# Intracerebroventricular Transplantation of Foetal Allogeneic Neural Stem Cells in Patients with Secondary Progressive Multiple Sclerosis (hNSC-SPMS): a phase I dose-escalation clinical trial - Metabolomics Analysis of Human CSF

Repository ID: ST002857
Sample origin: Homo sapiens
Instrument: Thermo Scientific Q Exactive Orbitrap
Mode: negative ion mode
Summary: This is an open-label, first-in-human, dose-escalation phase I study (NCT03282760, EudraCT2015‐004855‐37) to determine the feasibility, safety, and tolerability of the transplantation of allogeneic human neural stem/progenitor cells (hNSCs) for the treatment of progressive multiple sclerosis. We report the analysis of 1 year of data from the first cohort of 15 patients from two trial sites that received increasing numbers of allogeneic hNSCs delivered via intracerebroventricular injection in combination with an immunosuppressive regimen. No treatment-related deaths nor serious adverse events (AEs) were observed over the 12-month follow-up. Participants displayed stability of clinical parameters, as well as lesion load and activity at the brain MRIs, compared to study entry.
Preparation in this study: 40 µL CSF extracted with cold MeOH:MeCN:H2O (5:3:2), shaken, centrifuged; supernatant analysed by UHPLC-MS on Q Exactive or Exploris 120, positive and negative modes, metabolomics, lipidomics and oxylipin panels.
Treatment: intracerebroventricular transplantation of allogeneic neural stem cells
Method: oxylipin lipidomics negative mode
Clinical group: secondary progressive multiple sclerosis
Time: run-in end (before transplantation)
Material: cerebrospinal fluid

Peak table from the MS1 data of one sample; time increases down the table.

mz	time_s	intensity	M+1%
312.497	341	2.8e5	-
581.049	341	2.6e5	-
167.019	341	2.1e5	-
509.010	341	1.8e5	43
582.050	341	1.7e5	-
717.106	341	1.7e5	-
239.446	341	1.6e5	-
223.377	341	1.4e5	-
490.997	341	1.4e5	-
656.915	341	1.2e5	-
222.678	341	8.1e4	-
238.672	341	7.6e4	-
719.103	341	5.8e4	-
118.961	341	5.5e4	-
265.148	341	5.2e4	-
117.927	341	4.1e4	-
315.058	341	2.9e5	-
164.820	341	2.7e5	-
300.043	341	2.7e5	-
312.505	341	2.7e5	-
136.047	341	2.2e5	-
285.065	341	2.2e5	-
672.148	341	1.9e5	48
211.046	341	1.3e5	-
243.053	341	1.3e5	-
210.066	341	1.3e5	-
499.365	341	1.1e5	-
301.041	341	1.1e5	-
169.034	341	9.6e4	-
241.039	341	9.4e4	-
152.005	341	9.4e4	-
326.188	341	8.8e4	-
583.027	341	8.6e4	-
150.988	341	8.3e4	-
227.022	341	7.3e4	-
283.086	341	6.4e4	-
238.676	341	6.2e4	-
101.932	341	5.3e4	-
340.203	342	9.3e4	-
378.276	342	8.2e4	-
133.068	342	7.6e4	-
713.202	342	4.3e4	-
301.006	342	3.4e4	-
745.118	342	8.8e4	-
103.039	342	4.2e4	-
746.119	342	7.7e4	-
191.019	343	2.8e4	-
748.117	343	2.5e4	-
750.078	343	3.3e4	-
157.097	343	2.5e4	-
739.102	343	2.3e4	-
159.893	343	2.0e4	-
521.137	344	1.8e5	49
613.076	344	1.4e5	50
432.033	344	6.4e4	-
749.077	344	4.2e4	-
785.054	344	1.4e5	59
659.027	345	2.3e5	57
795.148	345	2.1e5	70
669.121	345	1.3e5	58
734.065	345	1.0e5	-
449.312	345	2.6e4	-
597.081	345	1.1e5	54
589.070	346	9.3e4	45
701.166	346	2.7e5	-
423.009	346	1.7e5	24
522.326	346	1.0e5	-
703.167	346	9.5e4	41
771.116	346	8.6e4	-
772.117	346	7.5e4	-
773.115	346	6.3e4	47
477.343	346	5.3e4	-
393.017	346	3.5e4	-
687.115	346	3.4e4	-
232.924	346	2.3e4	-
171.077	346	2.2e4	-
184.062	346	2.1e4	-
449.079	346	1.9e5	21
347.011	346	1.4e5	-
539.093	346	1.3e5	32
465.056	346	1.3e5	33
304.964	346	9.9e4	-
389.059	346	5.0e4	-
681.151	346	4.8e4	-
343.053	346	3.9e4	-
625.167	346	3.4e4	-
350.970	346	3.1e4	-
317.019	346	2.2e4	-
696.147	347	1.8e5	-
697.147	347	1.3e5	57
463.096	347	9.2e4	-
695.166	347	9.0e4	-
710.166	347	7.5e4	55
703.141	347	4.4e4	-
301.006	347	4.4e4	-
682.150	347	3.8e4	-
683.150	347	3.0e4	-
713.058	347	2.3e4	-
145.014	347	2.2e4	-
224.031	347	2.5e5	-
